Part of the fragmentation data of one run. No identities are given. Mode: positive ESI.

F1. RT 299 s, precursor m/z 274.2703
[88.062, 178]
[91.042, 64]
[95.073, 54]
[102.080, 106]
[106.075, 155]
[108.075, 54]
[109.086, 78]
[121.089, 52]
[135.074, 67]
[148.078, 63]
[154.148, 64]
[159.071, 74]
[187.009, 43]
[196.043, 61]
[198.217, 61]
[206.157, 78]
[212.235, 67]
[215.141, 84]
[229.117, 27]
[230.133, 69]
[230.241, 65]
[231.123, 44]
[256.258, 370]
[257.260, 62]
[274.270, 999]

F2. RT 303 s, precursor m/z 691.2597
[249.140, 80]
[274.127, 63]
[284.914, 82]
[289.209, 67]
[293.004, 67]
[371.184, 61]
[442.070, 67]
[498.051, 67]
[499.183, 65]
[513.168, 62]
[514.231, 68]
[514.262, 90]
[525.193, 82]
[557.232, 60]
[565.994, 68]
[575.243, 65]
[587.211, 72]
[600.217, 130]
[601.225, 65]
[601.809, 65]
[615.047, 60]
[637.913, 63]
[659.245, 103]
[660.236, 77]
[661.249, 68]
[673.241, 140]
[674.248, 88]
[691.259, 999]

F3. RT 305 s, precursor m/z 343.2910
[92.041, 38]
[95.073, 217]
[105.022, 200]
[106.028, 76]
[125.025, 88]
[141.018, 84]
[163.068, 76]
[165.156, 54]
[168.063, 42]
[175.020, 71]
[179.016, 56]
[183.167, 288]
[185.173, 68]
[186.900, 46]
[198.046, 60]
[226.208, 75]
[240.227, 999]
[240.263, 47]
[241.154, 71]
[241.230, 99]
[241.271, 52]
[241.797, 35]
[261.039, 76]
[290.068, 38]
[304.122, 37]
[341.251, 69]

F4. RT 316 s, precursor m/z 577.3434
[80.932, 84]
[104.056, 110]
[113.018, 106]
[125.083, 108]
[169.098, 97]
[198.996, 90]
[231.171, 116]
[250.139, 92]
[252.812, 110]
[265.030, 97]
[266.035, 224]
[268.065, 90]
[279.245, 159]
[300.782, 106]
[310.765, 134]
[312.777, 92]
[332.082, 123]
[334.204, 95]
[337.101, 105]
[396.725, 82]
[397.232, 97]
[414.726, 108]
[414.811, 105]
[415.289, 80]
[471.043, 97]
[503.015, 112]
[559.299, 97]
[577.347, 999]

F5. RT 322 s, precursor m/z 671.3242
[80.931, 74]
[115.067, 88]
[117.080, 97]
[189.080, 69]
[205.037, 64]
[205.156, 70]
[207.197, 70]
[213.261, 67]
[233.175, 76]
[234.192, 92]
[241.173, 94]
[252.990, 77]
[254.827, 97]
[322.148, 80]
[327.235, 77]
[376.106, 70]
[390.985, 64]
[407.170, 73]
[420.983, 94]
[432.229, 76]
[451.896, 73]
[481.917, 81]
[489.698, 80]
[500.810, 69]
[509.270, 202]
[510.963, 77]
[529.095, 71]
[671.327, 999]

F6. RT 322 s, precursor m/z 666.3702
[91.025, 170]
[107.079, 160]
[113.083, 179]
[121.089, 163]
[129.045, 132]
[133.092, 155]
[135.071, 144]
[137.089, 427]
[149.120, 177]
[153.086, 172]
[163.049, 132]
[191.172, 203]
[192.174, 148]
[205.192, 146]
[215.172, 438]
[233.185, 999]
[234.191, 349]
[258.850, 146]
[269.189, 137]
[273.101, 137]
[307.231, 247]
[325.235, 382]
[367.002, 174]
[404.215, 165]
[464.817, 146]
[540.121, 146]
[589.574, 144]
[612.945, 146]

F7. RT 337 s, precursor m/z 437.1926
[121.085, 94]
[135.069, 70]
[138.016, 72]
[149.010, 94]
[150.087, 79]
[168.032, 74]
[189.050, 113]
[204.138, 84]
[219.054, 72]
[223.144, 89]
[241.194, 77]
[249.011, 88]
[254.081, 103]
[255.163, 115]
[259.077, 98]
[282.149, 76]
[303.115, 94]
[322.962, 103]
[341.177, 88]
[354.160, 94]
[361.236, 72]
[375.239, 89]
[379.161, 105]
[398.111, 113]
[405.154, 84]
[416.078, 100]
[435.221, 70]
[437.189, 999]

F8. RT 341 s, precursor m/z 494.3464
[72.039, 119]
[93.060, 130]
[94.062, 179]
[95.077, 139]
[100.099, 141]
[105.054, 125]
[111.086, 114]
[129.065, 137]
[134.080, 150]
[135.106, 137]
[144.100, 155]
[149.088, 116]
[167.036, 150]
[168.024, 134]
[198.046, 134]
[199.936, 114]
[224.933, 125]
[236.139, 229]
[259.196, 121]
[282.270, 103]
[294.128, 99]
[300.941, 143]
[311.259, 94]
[327.152, 101]
[330.797, 99]
[347.218, 132]
[468.273, 132]
[494.346, 999]

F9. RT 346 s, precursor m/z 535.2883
[105.099, 108]
[121.093, 176]
[135.104, 101]
[176.145, 158]
[185.083, 104]
[186.946, 95]
[189.069, 126]
[189.097, 147]
[201.155, 97]
[208.059, 156]
[245.904, 131]
[310.751, 106]
[311.018, 115]
[314.822, 97]
[319.183, 108]
[335.157, 117]
[339.183, 92]
[341.971, 104]
[348.839, 90]
[352.151, 149]
[377.789, 122]
[405.835, 92]
[467.379, 131]
[506.954, 92]
[507.254, 138]
[531.269, 115]
[532.402, 126]
[535.288, 999]

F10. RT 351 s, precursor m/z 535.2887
[109.094, 73]
[141.914, 50]
[145.089, 59]
[146.101, 46]
[147.076, 51]
[148.114, 43]
[184.025, 62]
[184.948, 85]
[236.140, 97]
[241.954, 58]
[242.196, 46]
[250.800, 53]
[277.087, 39]
[285.093, 41]
[306.770, 46]
[310.132, 57]
[326.969, 48]
[343.204, 50]
[363.197, 43]
[373.232, 69]
[402.068, 50]
[435.234, 50]
[457.879, 50]
[475.849, 43]
[486.755, 40]
[494.169, 52]
[510.030, 43]
[535.290, 999]

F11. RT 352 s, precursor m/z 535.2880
[104.094, 254]
[132.094, 107]
[156.940, 102]
[161.106, 132]
[168.038, 100]
[196.118, 120]
[207.089, 127]
[236.146, 116]
[236.170, 170]
[242.787, 164]
[243.078, 111]
[252.908, 102]
[301.866, 102]
[306.780, 127]
[310.769, 102]
[312.745, 123]
[315.077, 129]
[336.892, 143]
[337.093, 107]
[364.129, 107]
[365.082, 154]
[378.698, 152]
[423.942, 136]
[429.259, 116]
[432.825, 107]
[504.791, 114]
[514.624, 145]
[535.286, 999]

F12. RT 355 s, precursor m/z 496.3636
[82.007, 131]
[93.056, 98]
[100.098, 84]
[133.051, 103]
[136.078, 78]
[140.999, 96]
[144.097, 104]
[165.110, 79]
[193.833, 104]
[236.151, 177]
[237.063, 103]
[252.800, 78]
[261.219, 93]
[271.009, 107]
[274.914, 81]
[293.137, 81]
[318.154, 86]
[323.173, 81]
[335.264, 78]
[337.056, 99]
[407.234, 124]
[409.999, 94]
[418.951, 101]
[438.276, 91]
[477.059, 81]
[494.344, 91]
[494.677, 114]
[496.364, 999]

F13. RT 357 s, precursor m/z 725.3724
[128.031, 75]
[133.115, 115]
[135.106, 74]
[137.122, 68]
[172.115, 70]
[199.139, 65]
[204.180, 80]
[227.055, 75]
[228.177, 66]
[246.912, 80]
[260.247, 67]
[261.130, 68]
[274.124, 106]
[279.020, 68]
[288.236, 73]
[327.127, 68]
[347.952, 72]
[351.965, 70]
[404.068, 68]
[424.748, 68]
[516.677, 68]
[563.332, 178]
[607.920, 69]
[617.072, 74]
[635.672, 66]
[637.046, 68]
[642.028, 68]
[725.374, 999]

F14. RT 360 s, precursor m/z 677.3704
[80.934, 78]
[109.088, 121]
[115.047, 119]
[152.882, 85]
[158.921, 100]
[159.111, 78]
[228.126, 91]
[239.230, 89]
[240.244, 102]
[241.239, 94]
[270.810, 91]
[308.007, 102]
[314.279, 92]
[315.274, 86]
[331.224, 99]
[332.285, 86]
[333.282, 94]
[337.107, 113]
[349.155, 94]
[365.059, 83]
[373.021, 86]
[417.167, 80]
[441.127, 95]
[500.953, 85]
[516.962, 89]
[550.804, 102]
[634.690, 103]
[677.372, 999]

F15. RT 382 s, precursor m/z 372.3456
[80.042, 105]
[109.086, 142]
[119.078, 62]
[121.087, 70]
[123.108, 81]
[134.082, 91]
[158.085, 83]
[163.103, 66]
[181.060, 66]
[183.152, 96]
[205.116, 116]
[213.105, 69]
[230.136, 77]
[233.137, 55]
[234.185, 62]
[240.849, 61]
[246.112, 61]
[262.107, 83]
[267.122, 80]
[277.090, 84]
[283.259, 999]
[284.261, 354]
[285.112, 55]
[305.806, 88]
[321.203, 89]
[323.884, 55]
[354.337, 52]
[372.341, 56]

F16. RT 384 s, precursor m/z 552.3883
[87.028, 97]
[95.069, 107]
[100.095, 99]
[105.096, 118]
[123.950, 97]
[129.059, 115]
[131.076, 130]
[132.110, 111]
[135.106, 149]
[144.089, 103]
[146.120, 145]
[149.122, 101]
[150.134, 107]
[162.105, 128]
[164.105, 162]
[164.921, 134]
[236.143, 187]
[268.156, 107]
[341.023, 97]
[345.827, 113]
[386.704, 132]
[449.002, 103]
[461.219, 107]
[543.536, 103]
[549.388, 139]
[550.408, 999]
[550.530, 118]
[552.386, 199]

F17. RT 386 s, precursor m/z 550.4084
[81.054, 118]
[100.103, 139]
[101.869, 118]
[104.097, 122]
[144.094, 135]
[152.057, 118]
[162.102, 95]
[164.922, 99]
[200.122, 114]
[204.962, 120]
[215.990, 97]
[221.074, 148]
[226.011, 152]
[236.144, 97]
[245.125, 97]
[262.902, 103]
[269.219, 106]
[337.092, 108]
[358.006, 106]
[365.104, 103]
[373.155, 95]
[396.234, 131]
[400.208, 112]
[406.232, 171]
[410.055, 137]
[451.119, 106]
[532.379, 116]
[550.411, 999]

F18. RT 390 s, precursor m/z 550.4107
[82.060, 28]
[91.040, 19]
[93.056, 18]
[119.079, 27]
[121.093, 23]
[132.966, 24]
[144.093, 36]
[145.098, 34]
[146.094, 18]
[159.114, 18]
[161.123, 20]
[162.104, 23]
[222.931, 20]
[236.143, 105]
[236.185, 20]
[279.225, 19]
[295.117, 19]
[371.172, 21]
[375.262, 22]
[384.764, 18]
[387.130, 21]
[515.521, 20]
[518.151, 21]
[537.252, 24]
[544.728, 21]
[545.685, 22]
[548.398, 26]
[550.410, 999]

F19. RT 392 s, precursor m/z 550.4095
[93.058, 26]
[99.067, 19]
[100.098, 44]
[109.088, 32]
[117.054, 22]
[121.085, 20]
[129.059, 19]
[133.093, 22]
[144.095, 70]
[145.092, 18]
[145.120, 22]
[157.074, 20]
[161.988, 20]
[204.115, 19]
[207.060, 21]
[207.125, 23]
[218.123, 18]
[219.142, 22]
[234.133, 20]
[236.145, 122]
[237.150, 19]
[250.926, 19]
[259.167, 19]
[269.013, 20]
[393.966, 20]
[425.506, 19]
[541.078, 20]
[550.409, 999]

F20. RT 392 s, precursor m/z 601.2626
[104.094, 60]
[196.165, 69]
[198.959, 48]
[222.978, 58]
[266.800, 53]
[270.988, 58]
[288.999, 48]
[289.175, 46]
[292.011, 52]
[299.106, 64]
[301.199, 58]
[314.276, 45]
[322.205, 72]
[330.236, 55]
[345.025, 66]
[357.134, 55]
[360.198, 55]
[365.146, 45]
[371.164, 106]
[399.187, 46]
[417.247, 47]
[420.127, 59]
[439.208, 56]
[444.942, 54]
[462.060, 78]
[596.680, 57]
[599.358, 52]
[601.262, 999]

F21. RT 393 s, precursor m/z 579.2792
[115.026, 166]
[127.030, 71]
[149.015, 120]
[189.934, 60]
[207.051, 61]
[222.882, 74]
[230.989, 131]
[239.232, 148]
[240.143, 67]
[240.232, 61]
[246.069, 87]
[248.995, 228]
[256.253, 74]
[288.020, 65]
[311.028, 66]
[313.198, 66]
[313.266, 140]
[341.043, 136]
[353.264, 999]
[354.268, 381]
[355.269, 64]
[371.161, 61]
[426.318, 69]
[435.877, 70]
[461.108, 61]
[545.823, 74]
[577.229, 77]
[579.283, 96]

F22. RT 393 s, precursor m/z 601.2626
[163.035, 116]
[177.088, 150]
[177.106, 175]
[179.133, 125]
[195.006, 109]
[205.002, 112]
[236.145, 112]
[243.010, 114]
[245.988, 116]
[268.065, 171]
[270.980, 118]
[283.962, 123]
[288.995, 159]
[321.043, 116]
[340.998, 109]
[342.203, 146]
[345.073, 152]
[346.178, 173]
[358.126, 148]
[407.816, 125]
[410.901, 116]
[428.661, 116]
[486.908, 123]
[530.413, 109]
[543.121, 116]
[566.813, 121]
[581.238, 112]
[601.265, 999]

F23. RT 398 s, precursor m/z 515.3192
[123.031, 90]
[136.076, 128]
[146.067, 115]
[153.052, 110]
[173.003, 104]
[189.157, 69]
[199.201, 95]
[210.109, 101]
[215.141, 63]
[221.107, 82]
[229.045, 99]
[240.239, 87]
[300.166, 65]
[301.131, 73]
[314.280, 69]
[321.111, 118]
[322.041, 79]
[325.177, 65]
[336.126, 73]
[337.101, 99]
[356.166, 99]
[373.228, 63]
[381.686, 79]
[411.272, 55]
[444.360, 68]
[451.470, 58]
[481.175, 60]
[515.316, 999]

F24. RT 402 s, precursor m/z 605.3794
[107.955, 96]
[109.090, 155]
[162.992, 108]
[196.865, 118]
[203.055, 100]
[215.024, 122]
[218.058, 106]
[233.817, 108]
[234.103, 136]
[267.061, 126]
[275.049, 130]
[289.253, 169]
[295.217, 98]
[301.137, 999]
[302.138, 215]
[308.803, 106]
[319.148, 134]
[320.104, 116]
[327.231, 146]
[327.237, 100]
[337.100, 104]
[348.027, 110]
[353.126, 112]
[392.653, 126]
[413.217, 98]
[589.482, 116]
[603.258, 114]
[603.513, 116]

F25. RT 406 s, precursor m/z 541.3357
[93.060, 130]
[125.063, 77]
[130.052, 108]
[151.996, 102]
[170.035, 99]
[199.060, 86]
[244.867, 93]
[250.797, 79]
[263.987, 104]
[267.252, 77]
[269.010, 117]
[315.246, 102]
[330.826, 97]
[344.195, 121]
[363.761, 111]
[365.215, 80]
[380.805, 79]
[382.906, 115]
[389.195, 122]
[416.136, 80]
[426.684, 113]
[432.097, 80]
[453.178, 88]
[456.141, 104]
[501.100, 104]
[503.198, 113]
[521.174, 82]
[541.337, 999]

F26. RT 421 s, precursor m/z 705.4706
[82.930, 99]
[105.928, 83]
[177.099, 80]
[188.038, 107]
[235.755, 86]
[249.100, 98]
[261.187, 89]
[265.151, 108]
[268.150, 89]
[285.136, 92]
[287.140, 82]
[296.064, 80]
[297.235, 92]
[315.017, 107]
[325.256, 93]
[329.205, 80]
[340.184, 157]
[344.321, 90]
[357.237, 581]
[358.246, 141]
[361.242, 144]
[371.218, 999]
[372.222, 329]
[397.914, 93]
[402.698, 99]
[499.242, 82]
[503.115, 85]
[691.009, 83]

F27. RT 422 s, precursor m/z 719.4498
[82.932, 97]
[126.095, 92]
[131.088, 117]
[162.056, 95]
[187.104, 97]
[189.160, 92]
[199.142, 102]
[234.158, 106]
[258.819, 103]
[285.142, 228]
[312.162, 92]
[339.193, 146]
[346.997, 99]
[347.954, 135]
[349.285, 94]
[357.236, 146]
[371.158, 105]
[371.217, 999]
[372.154, 100]
[372.220, 380]
[372.259, 105]
[374.208, 94]
[393.197, 112]
[519.062, 95]
[548.120, 94]
[558.562, 94]
[573.144, 94]
[619.008, 112]

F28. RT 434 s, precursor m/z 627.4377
[167.034, 103]
[179.096, 102]
[193.117, 95]
[197.068, 111]
[211.052, 93]
[217.081, 113]
[250.149, 113]
[254.722, 103]
[258.819, 103]
[271.235, 85]
[304.230, 76]
[323.116, 103]
[324.221, 76]
[324.665, 76]
[325.138, 105]
[325.209, 999]
[326.215, 93]
[338.104, 85]
[360.821, 97]
[367.250, 76]
[401.261, 113]
[403.269, 89]
[405.035, 106]
[472.472, 79]
[480.221, 90]
[551.166, 76]
[571.109, 81]
[604.138, 82]

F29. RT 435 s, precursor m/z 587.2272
[104.096, 130]
[121.052, 130]
[159.106, 110]
[175.141, 122]
[180.090, 152]
[239.078, 112]
[255.814, 128]
[266.164, 108]
[268.840, 112]
[278.097, 136]
[299.064, 118]
[359.169, 110]
[371.241, 112]
[373.462, 120]
[425.301, 110]
[428.677, 108]
[455.232, 126]
[456.218, 170]
[459.325, 106]
[483.216, 191]
[487.213, 110]
[500.220, 289]
[501.228, 108]
[511.214, 201]
[512.213, 195]
[528.290, 116]
[543.238, 221]
[587.229, 999]

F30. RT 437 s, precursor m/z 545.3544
[104.958, 23]
[147.004, 50]
[151.993, 26]
[167.034, 28]
[167.131, 36]
[175.000, 47]
[176.015, 28]
[180.899, 29]
[193.016, 104]
[210.123, 29]
[213.116, 30]
[223.038, 26]
[242.236, 30]
[249.040, 32]
[252.029, 26]
[254.820, 24]
[261.104, 23]
[265.038, 131]
[266.040, 30]
[267.052, 51]
[284.281, 24]
[343.211, 25]
[371.164, 40]
[401.253, 71]
[402.264, 49]
[413.165, 23]
[530.358, 25]
[545.356, 999]

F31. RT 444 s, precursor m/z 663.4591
[80.934, 34]
[142.939, 34]
[148.008, 33]
[149.050, 43]
[173.084, 33]
[197.071, 32]
[225.127, 38]
[259.164, 43]
[266.963, 33]
[269.245, 36]
[270.751, 42]
[276.000, 34]
[293.835, 39]
[301.207, 41]
[328.170, 30]
[331.222, 513]
[332.224, 88]
[333.173, 33]
[337.103, 36]
[353.955, 32]
[355.222, 999]
[355.268, 129]
[356.228, 212]
[357.229, 54]
[379.235, 39]
[464.838, 30]
[505.108, 37]
[643.000, 42]

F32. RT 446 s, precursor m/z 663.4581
[155.070, 91]
[246.871, 95]
[325.228, 124]
[331.177, 95]
[331.219, 575]
[332.223, 221]
[333.279, 135]
[338.108, 93]
[355.219, 999]
[356.217, 93]
[357.239, 91]
[372.119, 126]
[380.223, 93]
[385.189, 99]
[412.297, 104]
[421.294, 170]
[436.090, 93]
[444.817, 97]
[445.937, 110]
[450.322, 119]
[456.927, 106]
[459.105, 135]
[467.332, 166]
[482.358, 117]
[485.034, 88]
[547.139, 175]
[557.740, 93]
[562.803, 133]

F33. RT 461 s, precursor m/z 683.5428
[111.073, 60]
[151.002, 66]
[193.159, 58]
[241.973, 49]
[270.100, 46]
[307.135, 46]
[312.299, 52]
[333.229, 50]
[335.250, 65]
[337.106, 271]
[338.106, 44]
[349.132, 42]
[351.141, 42]
[351.247, 54]
[353.062, 47]
[353.265, 999]
[354.135, 42]
[354.264, 348]
[355.168, 51]
[355.224, 435]
[356.230, 46]
[357.237, 90]
[368.180, 57]
[465.112, 48]
[473.315, 49]
[553.289, 45]
[624.385, 46]
[633.428, 54]

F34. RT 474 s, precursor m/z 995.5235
[100.067, 38]
[156.039, 62]
[209.061, 53]
[235.126, 39]
[239.115, 45]
[245.925, 56]
[268.309, 37]
[318.895, 50]
[324.160, 70]
[335.138, 51]
[335.168, 39]
[336.877, 40]
[337.102, 999]
[337.156, 63]
[337.220, 45]
[338.106, 276]
[339.108, 53]
[341.148, 52]
[350.962, 49]
[399.195, 87]
[425.756, 47]
[573.120, 42]
[589.438, 44]
[627.155, 50]
[681.405, 143]
[682.417, 113]
[717.046, 48]
[752.695, 38]

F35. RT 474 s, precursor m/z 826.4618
[145.100, 178]
[151.004, 166]
[167.036, 145]
[168.030, 341]
[184.105, 175]
[206.048, 172]
[238.037, 145]
[248.150, 247]
[256.821, 184]
[283.152, 250]
[331.256, 145]
[365.112, 214]
[381.324, 157]
[394.897, 172]
[399.866, 145]
[400.347, 139]
[457.168, 211]
[516.772, 139]
[527.318, 223]
[668.511, 148]
[676.423, 142]
[681.409, 999]
[682.416, 842]
[683.459, 217]
[686.469, 193]
[686.488, 175]
[696.946, 187]
[731.565, 163]

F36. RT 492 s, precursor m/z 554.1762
[149.125, 147]
[151.996, 126]
[155.137, 124]
[165.056, 126]
[174.009, 124]
[192.168, 109]
[204.050, 132]
[206.154, 115]
[210.097, 120]
[217.152, 111]
[223.059, 192]
[236.148, 152]
[250.165, 137]
[257.248, 115]
[285.005, 141]
[299.058, 269]
[300.066, 122]
[301.209, 999]
[316.179, 126]
[325.224, 128]
[331.218, 164]
[355.069, 305]
[356.079, 147]
[357.066, 201]
[359.020, 203]
[372.104, 111]
[443.234, 158]
[523.364, 147]

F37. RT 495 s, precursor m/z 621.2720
[80.933, 92]
[214.026, 92]
[284.157, 130]
[286.925, 88]
[339.195, 86]
[358.785, 92]
[373.156, 95]
[443.067, 94]
[443.435, 85]
[447.228, 94]
[459.211, 156]
[473.209, 86]
[473.251, 110]
[474.210, 119]
[475.204, 162]
[533.247, 174]
[533.325, 103]
[534.250, 165]
[545.239, 101]
[561.247, 574]
[562.251, 398]
[565.296, 86]
[565.336, 86]
[591.265, 135]
[593.278, 295]
[594.275, 163]
[619.228, 110]
[621.272, 999]

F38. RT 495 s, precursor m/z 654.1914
[137.061, 125]
[137.124, 106]
[164.914, 135]
[181.084, 118]
[189.089, 106]
[265.077, 123]
[282.267, 106]
[302.222, 129]
[309.118, 118]
[337.110, 172]
[338.112, 104]
[388.004, 114]
[494.149, 110]
[495.151, 264]
[507.224, 104]
[520.130, 249]
[521.133, 133]
[522.139, 151]
[534.138, 145]
[559.239, 104]
[591.018, 116]
[594.062, 141]
[594.169, 999]
[594.271, 104]
[595.104, 123]
[595.175, 372]
[596.168, 670]
[621.153, 114]

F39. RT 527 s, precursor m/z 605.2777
[109.090, 160]
[124.034, 116]
[137.052, 101]
[169.036, 102]
[177.112, 101]
[198.853, 88]
[217.072, 87]
[219.183, 88]
[230.139, 95]
[337.118, 102]
[363.173, 87]
[403.225, 94]
[461.229, 101]
[463.369, 87]
[487.234, 154]
[492.164, 102]
[492.242, 94]
[501.015, 111]
[528.218, 85]
[545.258, 203]
[545.410, 99]
[546.250, 196]
[547.271, 768]
[548.272, 201]
[549.281, 134]
[578.295, 85]
[579.296, 87]
[605.275, 999]

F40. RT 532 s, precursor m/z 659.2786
[126.017, 138]
[127.050, 119]
[179.173, 150]
[184.089, 140]
[191.095, 143]
[195.036, 129]
[196.859, 152]
[200.859, 147]
[246.999, 129]
[249.147, 166]
[256.069, 150]
[271.107, 119]
[397.168, 129]
[435.280, 126]
[527.203, 363]
[532.498, 213]
[542.236, 175]
[543.229, 248]
[545.382, 126]
[558.289, 161]
[564.260, 126]
[581.210, 122]
[585.244, 190]
[589.651, 136]
[628.266, 473]
[629.272, 384]
[657.248, 145]
[659.286, 999]

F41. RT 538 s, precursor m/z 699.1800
[83.071, 177]
[111.032, 180]
[140.057, 224]
[196.856, 173]
[219.139, 245]
[265.193, 194]
[309.971, 173]
[311.190, 190]
[311.293, 211]
[532.641, 200]
[533.214, 173]
[554.140, 224]
[562.256, 299]
[575.354, 204]
[583.172, 217]
[620.258, 608]
[621.261, 367]
[622.252, 170]
[637.111, 180]
[639.156, 374]
[640.173, 235]
[641.155, 455]
[641.413, 173]
[652.501, 180]
[668.614, 221]
[673.183, 496]
[673.315, 211]
[699.180, 999]

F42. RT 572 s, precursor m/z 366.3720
[88.060, 89]
[97.090, 74]
[107.073, 99]
[119.074, 93]
[124.076, 118]
[125.086, 116]
[150.995, 91]
[177.091, 99]
[181.087, 112]
[184.880, 84]
[186.172, 63]
[240.115, 63]
[266.120, 114]
[273.108, 80]
[283.156, 108]
[284.291, 999]
[284.348, 63]
[285.294, 199]
[286.296, 146]
[287.117, 85]
[306.140, 171]
[311.162, 137]
[324.320, 122]
[327.152, 70]
[349.122, 103]
[350.189, 103]
[364.239, 78]
[366.367, 171]

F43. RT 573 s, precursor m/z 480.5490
[101.048, 101]
[147.105, 128]
[184.875, 93]
[191.018, 93]
[196.857, 99]
[242.279, 115]
[242.843, 85]
[243.131, 91]
[256.302, 103]
[256.817, 93]
[257.969, 85]
[270.964, 99]
[271.989, 105]
[276.076, 124]
[292.130, 111]
[300.070, 134]
[336.017, 124]
[338.097, 152]
[338.132, 91]
[347.797, 93]
[348.186, 99]
[388.964, 132]
[419.203, 93]
[422.180, 95]
[428.481, 93]
[432.205, 115]
[435.256, 115]
[480.549, 999]

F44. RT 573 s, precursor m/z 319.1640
[82.934, 156]
[83.033, 104]
[97.053, 132]
[124.923, 135]
[133.092, 140]
[145.089, 132]
[151.105, 96]
[162.041, 94]
[197.081, 128]
[207.177, 132]
[212.108, 149]
[213.105, 330]
[213.134, 70]
[214.107, 99]
[219.175, 108]
[236.106, 96]
[237.107, 224]
[238.098, 144]
[261.107, 104]
[264.116, 94]
[277.127, 147]
[277.174, 125]
[278.135, 169]
[319.163, 999]

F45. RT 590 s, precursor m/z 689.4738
[133.078, 169]
[176.142, 147]
[182.075, 128]
[196.857, 133]
[198.853, 229]
[200.859, 150]
[202.121, 176]
[256.815, 157]
[258.813, 130]
[281.132, 130]
[307.149, 152]
[325.208, 444]
[327.226, 348]
[365.112, 164]
[377.229, 191]
[383.219, 176]
[385.243, 128]
[387.252, 999]
[388.258, 232]
[432.758, 150]
[489.069, 142]
[521.146, 130]
[569.457, 162]
[586.980, 138]
[631.464, 186]
[686.420, 183]
[687.518, 135]
[689.466, 278]

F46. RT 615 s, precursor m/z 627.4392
[82.930, 155]
[117.080, 237]
[123.104, 141]
[138.898, 143]
[147.001, 128]
[164.908, 152]
[167.026, 139]
[173.129, 215]
[190.126, 150]
[201.085, 130]
[213.073, 150]
[239.232, 128]
[251.043, 132]
[271.196, 184]
[282.274, 204]
[293.178, 150]
[301.998, 134]
[313.080, 148]
[315.162, 148]
[325.211, 999]
[326.214, 217]
[327.228, 139]
[353.208, 172]
[451.158, 164]
[504.323, 215]
[531.394, 137]
[598.499, 143]
[627.437, 419]

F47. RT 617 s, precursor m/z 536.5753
[67.955, 56]
[96.928, 51]
[111.067, 56]
[124.926, 42]
[168.030, 43]
[181.078, 55]
[184.881, 48]
[190.014, 43]
[204.997, 54]
[249.090, 42]
[266.970, 43]
[271.310, 52]
[281.302, 56]
[282.277, 117]
[283.271, 52]
[284.297, 79]
[287.178, 45]
[291.112, 50]
[315.137, 45]
[319.190, 54]
[327.184, 59]
[338.104, 44]
[341.361, 49]
[366.138, 49]
[381.011, 52]
[499.264, 49]
[534.597, 43]
[536.574, 999]

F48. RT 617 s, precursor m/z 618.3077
[125.050, 128]
[142.932, 187]
[149.120, 92]
[149.978, 120]
[168.040, 92]
[195.098, 120]
[208.892, 141]
[227.193, 122]
[240.069, 118]
[241.102, 143]
[254.821, 107]
[258.819, 111]
[330.165, 115]
[368.882, 95]
[384.975, 118]
[385.318, 120]
[386.994, 118]
[403.177, 103]
[419.382, 201]
[420.401, 90]
[421.392, 122]
[478.037, 113]
[514.939, 111]
[521.325, 999]
[522.323, 210]
[523.317, 101]
[545.406, 95]
[615.582, 94]

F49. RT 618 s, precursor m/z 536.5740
[82.934, 57]
[109.090, 64]
[127.097, 54]
[131.077, 59]
[140.896, 64]
[151.005, 64]
[162.994, 63]
[191.180, 84]
[203.131, 65]
[215.132, 55]
[232.076, 59]
[259.049, 67]
[260.805, 55]
[281.287, 87]
[282.277, 153]
[282.314, 121]
[283.277, 242]
[284.268, 68]
[284.293, 135]
[293.130, 64]
[299.301, 65]
[338.108, 79]
[351.693, 68]
[352.976, 59]
[481.267, 55]
[498.363, 59]
[522.573, 60]
[536.575, 999]

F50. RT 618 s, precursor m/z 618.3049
[147.076, 157]
[153.059, 173]
[196.855, 257]
[207.054, 179]
[221.122, 171]
[226.872, 179]
[232.118, 192]
[256.817, 176]
[271.107, 168]
[271.153, 162]
[277.746, 154]
[283.839, 154]
[313.199, 168]
[343.211, 160]
[381.178, 154]
[401.208, 162]
[403.497, 160]
[460.349, 152]
[515.251, 152]
[519.383, 165]
[521.321, 999]
[522.330, 506]
[522.673, 165]
[523.323, 298]
[524.317, 162]
[557.031, 173]
[615.581, 211]
[616.590, 260]

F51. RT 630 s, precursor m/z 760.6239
[80.934, 446]
[111.069, 147]
[164.921, 152]
[166.056, 166]
[256.814, 171]
[258.816, 263]
[267.115, 171]
[286.009, 159]
[314.775, 278]
[359.037, 180]
[370.739, 202]
[372.737, 259]
[376.725, 178]
[430.695, 304]
[432.686, 195]
[436.683, 152]
[442.754, 166]
[486.654, 152]
[486.724, 150]
[488.652, 290]
[490.652, 776]
[492.651, 999]
[544.608, 218]
[546.613, 420]
[548.617, 437]
[550.609, 434]
[550.696, 183]
[606.382, 150]

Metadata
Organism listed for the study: Porites
Mass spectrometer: maXis
Sample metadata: method: maXis QTOF
Title: Coral Interface Metabolomics
Keywords: Coral
Repository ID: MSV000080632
